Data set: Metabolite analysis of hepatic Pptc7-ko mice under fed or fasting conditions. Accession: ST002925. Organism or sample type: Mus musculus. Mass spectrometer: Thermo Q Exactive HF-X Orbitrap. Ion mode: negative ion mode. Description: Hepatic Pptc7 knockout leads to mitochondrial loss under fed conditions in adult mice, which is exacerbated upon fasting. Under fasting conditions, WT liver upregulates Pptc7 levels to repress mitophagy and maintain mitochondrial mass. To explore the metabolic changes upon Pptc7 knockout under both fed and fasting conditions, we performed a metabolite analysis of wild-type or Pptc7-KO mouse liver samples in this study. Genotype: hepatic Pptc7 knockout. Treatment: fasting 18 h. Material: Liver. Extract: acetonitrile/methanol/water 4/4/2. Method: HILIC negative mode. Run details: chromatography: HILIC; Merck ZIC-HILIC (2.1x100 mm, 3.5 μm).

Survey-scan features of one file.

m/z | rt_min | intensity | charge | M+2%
667.064 | 11.82 | 3.8e6 | 1 | 49
334.026 | 11.82 | 2.8e6 | 2 | -
585.077 | 11.82 | 2.2e6 | 1 | 12
174.953 | 11.83 | 4.1e6 | - | -
742.069 | 11.83 | 3.3e6 | 1 | 8
633.127 | 11.83 | 2.6e6 | 1 | 11
620.020 | 11.83 | 1.4e6 | 1 | -
233.978 | 11.83 | 9.9e5 | - | -
234.975 | 11.83 | 7.3e5 | - | -
304.061 | 11.83 | 6.9e5 | - | -
705.020 | 11.83 | 6.8e5 | 1 | 62
780.025 | 11.83 | 6.7e5 | 1 | -
316.561 | 11.83 | 6.0e5 | - | -
335.025 | 11.83 | 5.5e5 | 2 | -
96.975 | 11.84 | 8.9e5 | - | -
272.089 | 11.84 | 7.2e5 | 1 | -
671.085 | 11.84 | 7.2e5 | 1 | 14
155.946 | 11.84 | 6.3e5 | - | -
687.056 | 11.86 | 2.5e6 | 1 | 27
343.024 | 11.87 | 4.5e6 | 2 | -
146.965 | 11.87 | 3.7e6 | - | -
316.059 | 11.87 | 2.5e6 | - | -
325.045 | 11.87 | 1.9e6 | 2 | -
335.038 | 11.87 | 1.6e6 | 2 | -
725.012 | 11.87 | 1.3e6 | 1 | 32
344.022 | 11.87 | 8.8e5 | 2 | -
411.029 | 11.87 | 5.8e5 | - | -
103.039 | 11.88 | 1.2e6 | - | -
156.952 | 11.88 | 7.2e5 | - | -
85.003 | 11.89 | 7.6e5 | - | -
154.876 | 11.89 | 6.3e5 | - | -
157.116 | 11.90 | 3.2e6 | - | -
140.908 | 11.90 | 6.8e5 | - | -
116.024 | 11.91 | 1.4e6 | - | -
309.087 | 11.92 | 4.4e6 | 1 | 4
347.043 | 11.92 | 2.5e6 | 1 | 12
384.999 | 11.92 | 1.4e6 | - | -
482.976 | 11.92 | 9.1e5 | - | -
196.944 | 11.92 | 5.9e5 | - | -
428.878 | 11.92 | 5.4e5 | - | -
330.879 | 11.93 | 2.1e6 | - | -
428.856 | 11.93 | 1.6e6 | - | -
292.924 | 11.93 | 1.4e6 | - | -
289.115 | 11.93 | 1.1e6 | - | -
390.901 | 11.93 | 9.8e5 | - | -
327.071 | 11.94 | 9.4e5 | - | -
156.887 | 11.94 | 8.5e5 | - | -
453.896 | 11.96 | 8.3e5 | 1 | 34
187.001 | 11.96 | 6.1e5 | - | -
330.956 | 11.96 | 5.8e5 | - | -
468.887 | 11.96 | 5.4e5 | - | -
388.911 | 11.96 | 5.2e5 | - | -
526.833 | 11.96 | 8.7e5 | - | -
157.575 | 11.96 | 6.4e5 | - | -
156.888 | 11.96 | 6.1e5 | - | -
157.027 | 11.98 | 3.2e6 | - | -
646.876 | 11.99 | 4.3e6 | - | -
648.875 | 11.99 | 1.7e6 | 1 | 22
406.868 | 11.99 | 1.0e6 | - | -
436.906 | 11.99 | 7.1e5 | - | -
552.896 | 11.99 | 6.0e5 | - | -
588.834 | 11.99 | 5.4e5 | - | -
744.853 | 12.00 | 1.3e6 | 1 | 52
454.918 | 12.00 | 9.3e5 | - | -
132.945 | 12.00 | 8.1e5 | - | -
91.029 | 12.00 | 8.0e5 | - | -
686.811 | 12.00 | 6.0e5 | 1 | 51
338.929 | 12.00 | 8.6e5 | - | -
647.879 | 12.01 | 6.9e5 | - | -
408.911 | 12.02 | 1.5e6 | - | -
453.923 | 12.02 | 9.8e5 | - | -
139.975 | 12.03 | 2.7e6 | - | -
157.120 | 12.03 | 2.4e6 | - | -
630.902 | 12.03 | 2.3e6 | - | -
466.889 | 12.03 | 1.4e6 | - | -
368.911 | 12.03 | 1.4e6 | - | -
310.934 | 12.03 | 1.1e6 | - | -
506.888 | 12.03 | 9.7e5 | - | -
564.866 | 12.03 | 9.3e5 | - | -
632.900 | 12.03 | 8.7e5 | - | -
356.940 | 12.03 | 8.3e5 | - | -
355.919 | 12.03 | 7.8e5 | - | -
728.879 | 12.03 | 7.4e5 | - | -
504.844 | 12.03 | 7.1e5 | - | -
602.821 | 12.03 | 6.0e5 | - | -
127.000 | 12.05 | 1.9e6 | - | -
156.952 | 12.05 | 1.4e6 | 1 | -
289.140 | 12.05 | 7.7e5 | - | -
154.876 | 12.05 | 6.3e5 | - | -
141.127 | 12.06 | 8.3e5 | - | -
156.508 | 12.06 | 6.6e5 | - | -
157.475 | 12.06 | 6.4e5 | - | -
162.939 | 12.09 | 2.9e6 | - | -
516.951 | 12.09 | 1.6e6 | - | -
314.905 | 12.09 | 8.8e5 | - | -
392.937 | 12.09 | 7.7e5 | - | -
614.927 | 12.09 | 7.3e5 | 1 | 34
294.960 | 12.09 | 6.4e5 | - | -
412.883 | 12.09 | 5.8e5 | - | -
140.985 | 12.11 | 2.2e6 | - | -
140.928 | 12.11 | 7.3e5 | - | -
376.963 | 12.11 | 6.4e5 | - | -
390.893 | 12.11 | 5.9e5 | - | -
276.950 | 12.11 | 5.4e5 | - | -
141.046 | 12.12 | 2.4e6 | - | -
420.972 | 12.13 | 9.1e5 | - | -
598.954 | 12.14 | 8.1e5 | - | -
419.977 | 12.15 | 6.5e5 | - | -
157.120 | 12.15 | 5.2e5 | - | -
485.003 | 12.16 | 3.3e6 | 1 | -
500.977 | 12.16 | 2.5e6 | 1 | 17
567.006 | 12.16 | 1.4e6 | - | -
582.980 | 12.16 | 1.1e6 | - | -
298.931 | 12.16 | 8.3e5 | - | -
154.875 | 12.16 | 6.6e5 | - | -
374.919 | 12.16 | 6.1e5 | - | -
456.923 | 12.16 | 5.3e5 | - | -
664.983 | 12.16 | 5.3e5 | - | -
469.029 | 12.17 | 3.2e6 | 1 | 4
181.009 | 12.17 | 1.3e6 | - | -
551.032 | 12.17 | 9.6e5 | 1 | -
141.426 | 12.17 | 6.5e5 | - | -
276.942 | 12.17 | 6.2e5 | - | -
178.972 | 12.18 | 3.6e6 | - | -
360.989 | 12.18 | 8.8e5 | - | -
116.971 | 12.19 | 8.9e5 | - | -
345.015 | 12.19 | 8.2e5 | - | -
140.606 | 12.19 | 8.0e5 | - | -
278.986 | 12.19 | 6.5e5 | - | -
225.994 | 12.19 | 5.5e5 | - | -
91.029 | 12.20 | 1.0e6 | - | -
263.012 | 12.20 | 8.6e5 | - | -
282.957 | 12.20 | 7.9e5 | - | -
141.428 | 12.20 | 7.9e5 | - | -
260.975 | 12.20 | 7.6e5 | - | -
358.945 | 12.20 | 6.1e5 | - | -
141.047 | 12.20 | 3.2e6 | - | -
122.021 | 12.20 | 8.2e5 | - | -
99.005 | 12.21 | 1.6e6 | - | -
140.929 | 12.21 | 1.1e6 | - | -
141.515 | 12.21 | 5.8e5 | - | -
114.935 | 12.27 | 6.7e5 | - | -
112.051 | 12.27 | 5.9e5 | - | -
82.953 | 12.28 | 1.6e6 | - | -
140.985 | 12.33 | 1.2e6 | - | -
120.037 | 12.33 | 8.2e5 | - | -
114.935 | 12.35 | 5.5e5 | - | -
387.117 | 12.36 | 1.8e6 | 1 | -
330.901 | 12.37 | 8.7e5 | - | -
76.969 | 12.40 | 5.4e5 | - | -
82.953 | 12.42 | 1.8e6 | - | -
116.024 | 12.42 | 1.1e6 | - | -
114.935 | 12.42 | 5.9e5 | - | -
221.060 | 12.43 | 2.9e6 | 1 | 6
68.013 | 12.43 | 5.8e5 | - | -
202.938 | 12.45 | 1.9e6 | - | -
204.936 | 12.45 | 8.3e5 | - | -
337.001 | 12.45 | 6.1e5 | - | -
274.141 | 12.45 | 5.7e5 | - | -
253.086 | 12.48 | 4.2e6 | 1 | 5
124.001 | 12.48 | 1.1e6 | - | -
275.068 | 12.48 | 6.5e5 | - | -
84.950 | 12.49 | 7.6e5 | - | -
140.987 | 12.50 | 5.5e5 | - | -
124.001 | 12.53 | 1.0e6 | - | -
74.024 | 12.55 | 1.5e6 | - | -
140.985 | 12.55 | 1.1e6 | - | -
218.139 | 12.56 | 5.6e5 | - | -
116.024 | 12.57 | 1.1e6 | - | -
116.928 | 12.57 | 6.7e5 | - | -
136.990 | 12.59 | 1.6e6 | - | -
148.969 | 12.59 | 7.1e5 | - | -
123.901 | 12.61 | 6.0e5 | - | -
211.001 | 12.62 | 5.8e5 | - | -
133.013 | 12.64 | 1.6e6 | 1 | -
91.029 | 12.65 | 1.2e6 | - | -
96.975 | 12.65 | 9.4e5 | - | -
76.969 | 12.65 | 6.2e5 | - | -
114.935 | 12.70 | 6.1e5 | - | -
136.990 | 12.71 | 1.5e6 | - | -
114.935 | 12.77 | 6.7e5 | - | -
140.985 | 12.78 | 1.0e6 | - | -
136.990 | 12.79 | 1.6e6 | - | -
140.907 | 12.79 | 1.3e6 | - | -
141.123 | 12.79 | 1.0e6 | 1 | -
146.850 | 12.79 | 6.2e5 | - | -
124.001 | 12.85 | 1.2e6 | - | -
174.946 | 12.88 | 2.5e6 | - | -
116.024 | 12.88 | 1.2e6 | - | -
84.950 | 12.88 | 9.6e5 | - | -
222.014 | 12.90 | 4.8e6 | - | -
295.966 | 12.90 | 4.4e6 | - | -
133.013 | 12.90 | 2.0e6 | - | -
373.944 | 12.90 | 1.2e6 | 1 | -
313.977 | 12.90 | 8.0e5 | - | -
391.954 | 12.90 | 7.0e5 | 1 | -
237.988 | 12.90 | 6.9e5 | - | -
303.013 | 12.90 | 6.2e5 | - | -
355.933 | 12.91 | 8.0e5 | 1 | -
141.047 | 12.91 | 5.6e5 | - | -
451.921 | 12.91 | 5.1e5 | - | -
103.039 | 12.93 | 1.0e6 | - | -
124.006 | 12.93 | 9.7e5 | - | -
140.985 | 12.96 | 1.0e6 | - | -
114.935 | 12.97 | 5.5e5 | - | -
116.024 | 12.99 | 9.8e5 | - | -
74.024 | 13.01 | 1.2e6 | - | -
116.024 | 13.02 | 1.1e6 | - | -
124.006 | 13.03 | 1.1e6 | - | -
84.950 | 13.04 | 1.1e6 | - | -
154.027 | 13.07 | 1.1e6 | - | -
76.969 | 13.07 | 7.6e5 | - | -
154.876 | 13.16 | 1.5e6 | - | -
155.124 | 13.16 | 1.0e6 | - | -
173.103 | 13.16 | 9.1e5 | - | -
120.037 | 13.17 | 7.9e5 | - | -
130.956 | 13.18 | 5.2e5 | - | -
84.950 | 13.21 | 1.2e6 | - | -
423.030 | 13.21 | 6.2e5 | 1 | -
155.035 | 13.23 | 5.2e5 | - | -
234.914 | 13.25 | 6.8e5 | - | -
114.935 | 13.26 | 5.9e5 | - | -
140.985 | 13.34 | 1.0e6 | - | -
95.979 | 13.35 | 8.1e5 | - | -
74.024 | 13.40 | 1.1e6 | - | -
194.058 | 13.41 | 5.1e5 | - | -
154.965 | 13.47 | 5.1e5 | - | -
230.022 | 13.48 | 7.0e5 | - | -
247.049 | 13.49 | 7.7e5 | - | -
74.024 | 13.52 | 1.1e6 | - | -
140.908 | 13.52 | 9.7e5 | - | -
114.935 | 13.55 | 5.4e5 | - | -
76.969 | 13.56 | 8.3e5 | - | -
252.924 | 13.61 | 1.2e6 | - | -
136.990 | 13.65 | 2.0e6 | - | -
84.950 | 13.65 | 1.4e6 | - | -
76.969 | 13.65 | 8.0e5 | - | -
78.958 | 13.69 | 1.0e6 | - | -
155.124 | 13.72 | 8.0e5 | - | -
116.024 | 13.75 | 1.2e6 | - | -
140.985 | 13.75 | 9.2e5 | - | -
154.965 | 13.75 | 5.8e5 | - | -
172.915 | 13.75 | 5.2e5 | - | -
84.950 | 13.79 | 1.4e6 | - | -
76.969 | 13.80 | 8.6e5 | - | -
172.810 | 13.81 | 1.5e6 | - | -
155.128 | 13.81 | 7.9e5 | - | -
232.694 | 13.81 | 7.1e5 | - | -
173.107 | 13.81 | 6.8e5 | - | -
114.935 | 13.84 | 5.2e5 | - | -
140.985 | 13.87 | 8.8e5 | - | -
116.928 | 13.87 | 7.1e5 | - | -
192.042 | 13.88 | 8.5e5 | - | -
136.990 | 13.89 | 2.0e6 | - | -
84.950 | 13.90 | 1.5e6 | - | -
336.898 | 13.91 | 1.9e6 | - | -
194.905 | 13.93 | 7.9e5 | - | -
140.985 | 13.94 | 9.5e5 | - | -
154.967 | 13.97 | 5.8e5 | - | -
76.969 | 14.04 | 7.9e5 | - | -
136.990 | 14.06 | 2.0e6 | - | -
124.006 | 14.06 | 1.4e6 | - | -
91.029 | 14.06 | 1.2e6 | - | -
140.985 | 14.08 | 1.1e6 | - | -
154.965 | 14.08 | 6.3e5 | - | -
172.915 | 14.08 | 5.4e5 | - | -
95.979 | 14.11 | 1.0e6 | - | -
76.969 | 14.11 | 8.3e5 | - | -
88.039 | 14.11 | 7.2e5 | - | -
155.035 | 14.11 | 5.8e5 | - | -
114.935 | 14.11 | 5.6e5 | - | -
84.950 | 14.12 | 1.5e6 | - | -
120.037 | 14.18 | 9.5e5 | - | -
103.039 | 14.19 | 1.0e6 | - | -
128.034 | 14.20 | 1.0e6 | - | -
140.985 | 14.20 | 9.1e5 | - | -
172.916 | 14.20 | 5.1e5 | - | -
154.966 | 14.21 | 6.3e5 | - | -
133.013 | 14.29 | 1.7e6 | - | -
78.958 | 14.30 | 1.6e6 | - | -
154.967 | 14.30 | 5.7e5 | - | -
82.953 | 14.31 | 4.3e6 | - | -
91.029 | 14.32 | 1.1e6 | - | -
130.956 | 14.37 | 7.5e5 | - | -
96.969 | 14.41 | 2.3e6 | - | -
116.024 | 14.41 | 1.0e6 | 1 | -
172.999 | 14.41 | 5.3e5 | - | -
154.965 | 14.48 | 5.9e5 | - | -
76.969 | 14.52 | 9.1e5 | - | -
136.990 | 14.53 | 2.1e6 | - | -
120.037 | 14.53 | 8.6e5 | - | -
130.956 | 14.53 | 6.6e5 | - | -
155.124 | 14.54 | 7.0e5 | - | -
96.969 | 14.55 | 2.1e6 | - | -
154.967 | 14.56 | 5.4e5 | - | -
134.046 | 14.59 | 1.2e6 | - | -
91.029 | 14.59 | 1.1e6 | - | -
134.046 | 14.63 | 1.2e6 | - | -
136.990 | 14.64 | 2.1e6 | - | -
88.039 | 14.66 | 7.3e5 | - | -
133.013 | 14.68 | 1.4e6 | - | -
155.036 | 14.68 | 6.4e5 | - | -
124.006 | 14.73 | 9.1e5 | - | -
103.039 | 14.74 | 1.0e6 | - | -
154.876 | 14.75 | 1.6e6 | - | -
172.810 | 14.75 | 1.2e6 | - | -
140.908 | 14.75 | 7.9e5 | - | -
232.695 | 14.75 | 6.4e5 | - | -
84.950 | 14.77 | 1.4e6 | - | -
136.990 | 14.78 | 2.1e6 | - | -
116.024 | 14.79 | 1.1e6 | - | -
140.985 | 14.79 | 9.9e5 | - | -
91.029 | 14.80 | 1.1e6 | - | -
136.990 | 14.82 | 2.2e6 | - | -
155.037 | 14.82 | 6.0e5 | - | -
76.969 | 14.83 | 9.4e5 | - | -
155.124 | 14.85 | 9.4e5 | - | -
173.102 | 14.85 | 8.0e5 | - | -
396.865 | 14.85 | 5.7e5 | - | -
119.946 | 14.85 | 5.2e5 | - | -
413.824 | 14.86 | 9.6e5 | - | -
96.969 | 14.87 | 1.8e6 | - | -
335.902 | 14.87 | 5.5e5 | - | -
116.928 | 14.87 | 5.4e5 | - | -
136.990 | 14.92 | 2.1e6 | - | -
76.969 | 14.98 | 9.4e5 | - | -
155.124 | 14.98 | 7.0e5 | - | -
173.102 | 14.98 | 6.5e5 | - | -
84.950 | 14.98 | 1.5e6 | - | -
91.029 | 14.99 | 1.1e6 | - | -
172.916 | 14.99 | 5.8e5 | - | -
140.985 | 15.01 | 1.1e6 | - | -
154.966 | 15.01 | 6.5e5 | - | -
136.990 | 15.02 | 2.0e6 | - | -
136.990 | 15.05 | 2.0e6 | - | -
91.029 | 15.07 | 9.3e5 | - | -
173.000 | 15.07 | 5.1e5 | - | -
124.006 | 15.08 | 9.2e5 | - | -
140.985 | 15.11 | 1.0e6 | - | -
133.013 | 15.12 | 1.1e6 | - | -
96.969 | 15.17 | 2.0e6 | - | -
136.990 | 15.18 | 2.2e6 | - | -
84.950 | 15.18 | 1.4e6 | - | -
156.943 | 15.21 | 9.3e5 | - | -
287.911 | 15.21 | 8.6e5 | - | -
76.969 | 15.21 | 8.6e5 | - | -
393.904 | 15.22 | 1.6e6 | - | -
140.985 | 15.25 | 9.2e5 | - | -
76.969 | 15.26 | 8.4e5 | - | -
154.965 | 15.26 | 6.6e5 | - | -
474.841 | 15.29 | 6.7e5 | - | -
414.821 | 15.31 | 7.2e5 | - | -
154.876 | 15.32 | 1.7e6 | - | -
172.810 | 15.32 | 1.4e6 | - | -
155.124 | 15.32 | 1.0e6 | - | -
140.907 | 15.32 | 8.3e5 | - | -
173.103 | 15.32 | 8.2e5 | - | -
232.694 | 15.32 | 7.9e5 | - | -
91.029 | 15.33 | 1.2e6 | - | -
140.985 | 15.34 | 9.6e5 | - | -
155.128 | 15.35 | 6.2e5 | - | -
136.990 | 15.38 | 2.3e6 | - | -
140.985 | 15.40 | 1.1e6 | - | -
76.968 | 15.40 | 5.6e5 | - | -
124.006 | 15.42 | 8.0e5 | - | -
470.885 | 15.44 | 9.8e5 | - | -
136.935 | 15.44 | 5.2e5 | - | -
288.909 | 15.44 | 2.2e6 | - | -
552.767 | 15.44 | 1.4e6 | - | -
471.882 | 15.44 | 6.4e5 | - | -
155.946 | 15.45 | 1.4e6 | - | -
155.035 | 15.45 | 6.9e5 | - | -
172.998 | 15.46 | 5.9e5 | - | -
96.969 | 15.51 | 1.5e6 | - | -
84.950 | 15.55 | 1.4e6 | - | -
154.966 | 15.59 | 6.8e5 | - | -
172.917 | 15.60 | 5.8e5 | - | -
96.969 | 15.64 | 1.5e6 | - | -
84.950 | 15.64 | 1.4e6 | - | -
154.876 | 15.65 | 1.7e6 | - | -
172.810 | 15.65 | 1.3e6 | - | -
95.979 | 15.65 | 1.3e6 | - | -
120.037 | 15.65 | 8.6e5 | - | -
140.907 | 15.65 | 8.4e5 | - | -
155.128 | 15.65 | 6.9e5 | - | -
232.694 | 15.65 | 6.8e5 | - | -
173.107 | 15.65 | 5.7e5 | - | -
130.956 | 15.67 | 8.2e5 | - | -
172.998 | 15.68 | 5.7e5 | - | -
140.985 | 15.69 | 9.8e5 | - | -
172.999 | 15.71 | 6.4e5 | - | -
315.927 | 15.72 | 2.8e6 | - | -
155.124 | 15.72 | 1.1e6 | - | -
76.969 | 15.72 | 9.7e5 | - | -
173.103 | 15.72 | 8.6e5 | - | -
155.035 | 15.72 | 6.8e5 | - | -
91.029 | 15.74 | 1.1e6 | - | -
509.812 | 15.76 | 2.8e6 | - | -
432.832 | 15.76 | 2.4e6 | - | -
236.953 | 15.76 | 2.0e6 | 1 | -
